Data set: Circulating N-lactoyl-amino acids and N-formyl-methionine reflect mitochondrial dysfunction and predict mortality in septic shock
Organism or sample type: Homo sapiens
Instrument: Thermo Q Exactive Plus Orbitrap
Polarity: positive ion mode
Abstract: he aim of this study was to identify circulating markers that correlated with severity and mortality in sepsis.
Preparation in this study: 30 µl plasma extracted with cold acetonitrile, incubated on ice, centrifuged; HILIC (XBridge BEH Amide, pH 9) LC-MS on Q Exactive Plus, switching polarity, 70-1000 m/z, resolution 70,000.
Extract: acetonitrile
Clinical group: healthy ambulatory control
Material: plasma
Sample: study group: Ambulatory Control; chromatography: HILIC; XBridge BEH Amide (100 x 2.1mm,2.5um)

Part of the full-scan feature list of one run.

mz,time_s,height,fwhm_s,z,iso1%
123.079,84,4.0e8,4,-,-
124.087,84,1.9e8,5,1,7
139.074,84,4.1e6,5,-,-
99.055,84,3.5e6,5,-,-
137.095,84,2.1e6,5,-,-
98.071,84,1.8e6,4,-,-
321.070,88,5.6e6,3,1,19
88.076,88,1.2e6,5,-,-
832.584,89,2.8e6,6,1,49
830.568,89,1.5e6,6,1,58
80.049,89,1.4e6,9,1,7
149.117,89,1.1e6,7,1,8
818.604,89,1.0e6,6,1,60
806.568,90,4.1e7,6,1,52
810.599,90,3.2e7,7,1,48
808.583,90,2.7e7,6,1,47
834.599,90,8.1e6,7,1,52
794.604,90,5.7e6,7,1,51
766.573,90,5.0e6,6,1,44
792.589,90,3.0e6,6,1,46
89.617,90,2.2e6,5,-,-
804.552,90,1.6e6,6,1,49
89.728,90,1.0e6,5,-,-
782.569,91,1.2e8,7,1,47
780.553,91,1.8e7,7,1,48
768.589,91,5.3e6,7,1,48
87.062,91,3.5e6,5,-,-
402.249,91,1.5e6,14,1,32
784.583,93,6.4e7,7,1,46
786.599,93,5.1e7,9,1,48
756.553,93,1.3e7,7,1,47
86.950,93,6.4e6,5,-,-
87.174,93,3.2e6,7,-,-
184.073,93,2.9e6,16,1,8
87.398,93,2.7e6,8,-,-
772.583,93,1.9e6,7,1,38
87.286,93,1.5e6,7,-,-
742.573,93,1.5e6,8,1,45
87.509,93,1.3e6,6,-,-
754.538,93,1.2e6,7,1,52
768.553,93,1.1e6,7,1,43
758.569,94,2.3e8,8,1,47
84.284,94,1.5e7,7,-,-
730.537,94,3.0e6,7,1,44
744.589,94,1.3e6,8,1,42
732.553,95,1.9e7,7,1,43
84.507,95,2.9e6,8,-,-
84.619,95,1.4e6,9,-,-
704.522,95,1.1e6,6,1,47
746.567,95,1.1e6,8,1,51
81.393,95,1.0e6,7,-,-
195.087,96,1.2e7,6,1,8
744.553,96,1.7e6,8,1,50
706.537,96,1.2e6,7,1,38
403.360,97,1.2e7,5,1,25
675.543,97,4.1e6,5,1,40
426.357,97,3.7e6,5,1,25
400.342,97,3.7e6,5,1,25
365.127,97,2.6e6,6,1,16
424.341,97,2.0e6,5,1,31
428.374,97,1.1e6,5,1,23
381.367,98,1.4e7,6,1,21
703.574,98,1.2e7,5,1,44
701.558,98,7.1e6,5,1,41
114.091,98,2.5e6,7,1,6
729.589,98,1.3e6,5,1,46
372.310,98,1.1e6,6,1,29
689.558,98,1.1e6,5,1,45
370.295,100,3.9e6,5,1,21
568.339,100,3.5e6,6,1,35
480.344,100,1.3e6,5,1,32
570.355,100,1.3e6,6,1,31
80.049,100,1.2e6,31,-,-
524.371,101,3.8e7,7,1,28
495.105,101,1.3e6,6,1,25
522.355,102,5.0e7,6,1,28
544.339,102,1.7e7,6,1,31
546.355,102,8.0e6,6,1,29
510.355,102,1.8e6,6,1,28
368.279,102,1.5e6,5,1,23
496.340,103,2.6e8,6,1,27
520.339,103,1.0e8,5,1,29
344.279,103,3.1e6,6,1,17
991.671,103,3.0e6,6,1,53
542.323,103,2.5e6,6,1,31
554.392,103,1.7e6,7,1,27
526.292,103,1.4e6,6,1,33
494.324,104,1.1e7,7,1,29
518.322,104,4.0e6,7,1,30
502.292,104,3.6e6,6,1,28
482.324,104,2.2e6,7,1,23
342.263,104,2.2e6,6,1,24
480.309,104,1.8e6,7,1,28
100.076,107,6.5e6,4,1,10
478.292,107,5.6e6,7,1,24
454.292,108,1.2e6,7,1,22
468.308,109,3.2e6,7,1,24
403.361,110,3.1e6,6,1,26
701.558,110,1.4e6,7,1,44
400.342,110,1.1e6,7,1,24
675.543,110,9.9e5,7,1,34
100.076,111,2.7e7,7,1,6
100.076,112,2.6e7,7,1,6
381.367,114,4.3e6,10,1,21
181.072,114,3.7e6,12,1,7
370.295,114,1.2e6,20,1,21
278.211,115,2.2e7,17,1,18
123.055,117,3.6e6,11,1,7
118.086,121,1.5e6,8,1,7
185.128,124,8.5e6,12,1,10
118.086,124,1.3e6,8,1,8
344.279,124,1.3e6,25,1,20
342.263,127,1.5e6,24,-,-
104.070,131,1.2e6,5,1,8
153.066,134,1.3e7,14,1,7
522.355,134,1.3e7,27,1,29
524.371,134,1.1e7,27,1,30
544.339,134,5.0e6,27,1,33
546.355,134,2.5e6,29,-,-
104.071,135,1.1e6,8,1,9
496.340,139,8.5e7,26,1,27
520.339,139,3.2e7,26,1,28
494.324,139,5.0e6,26,1,27
316.248,139,3.8e6,28,1,18
468.308,139,2.1e6,26,1,27
542.322,139,1.7e6,29,1,31
554.392,139,1.6e6,13,1,28
502.292,139,1.2e6,28,1,28
482.324,139,9.8e5,26,1,24
518.322,142,4.1e6,27,1,26
314.232,147,2.6e6,27,1,18
478.292,148,3.2e6,27,1,25
246.185,148,1.8e6,12,1,16
264.196,150,7.3e7,13,1,17
91.054,161,1.1e6,4,-,-
91.054,163,5.5e6,12,-,-
136.112,167,4.0e6,11,1,10
310.201,167,3.4e6,24,1,18
119.086,167,2.1e6,11,1,10
91.054,168,5.4e6,10,1,8
291.236,172,1.2e7,21,1,16
288.217,172,2.9e6,21,1,17
224.029,174,1.0e6,18,-,-
137.046,176,1.6e6,6,-,-
291.070,178,1.9e6,9,1,10
269.088,178,1.2e6,11,1,10
308.085,181,4.3e6,11,1,12
154.061,181,1.4e6,10,1,6
286.103,181,9.8e5,11,1,11
324.059,182,1.5e6,11,1,11
305.085,182,1.0e6,10,1,11
294.206,185,3.6e6,7,1,17
269.126,185,1.8e6,7,1,14
159.028,187,1.1e7,6,1,5
175.002,187,2.5e6,6,1,5
305.197,187,1.7e6,8,1,16
250.180,188,4.2e6,7,1,17
295.066,188,1.7e6,6,1,11
137.046,190,5.0e7,6,1,6
247.144,191,5.9e7,11,1,15
286.201,191,1.3e7,12,1,16
250.104,191,9.0e6,6,1,9
188.070,191,8.2e6,11,1,12
113.035,191,3.1e6,7,-,-
360.202,191,1.4e6,6,1,19
332.243,193,1.2e6,12,-,-
114.061,194,4.1e6,10,-,-
136.048,194,3.2e6,9,-,-
114.073,195,1.3e6,12,-,-
249.107,195,1.1e6,7,-,-
227.125,196,1.0e8,8,1,10
228.122,196,2.2e6,8,1,5
100.076,196,1.2e6,8,-,-
114.066,197,8.5e8,11,1,0
115.069,197,3.8e7,12,1,2
115.063,197,9.5e6,12,1,4
118.086,200,1.1e6,17,-,-
114.069,202,8.6e6,8,1,7
166.072,202,3.7e6,10,1,6
114.071,202,2.8e6,13,-,-
114.063,203,2.3e6,5,-,-
260.185,206,2.5e6,10,1,14
247.092,206,1.5e6,9,1,9
115.050,206,1.4e6,9,1,4
100.112,208,1.5e6,6,1,8
116.107,209,2.2e6,5,1,6
338.150,214,4.9e6,10,1,20
181.053,214,2.8e6,9,1,7
150.112,214,1.3e6,5,1,7
464.191,218,5.1e6,5,1,24
338.050,218,2.8e6,19,-,-
340.047,218,2.1e6,19,-,-
336.053,218,1.3e6,17,-,-
243.134,219,5.0e6,7,1,12
713.066,219,3.2e6,22,1,10
711.069,219,2.7e6,25,1,10
717.060,219,1.5e6,23,1,6
709.072,219,1.4e6,22,1,9
444.056,219,1.1e6,19,-,-
265.118,221,5.0e7,6,1,14
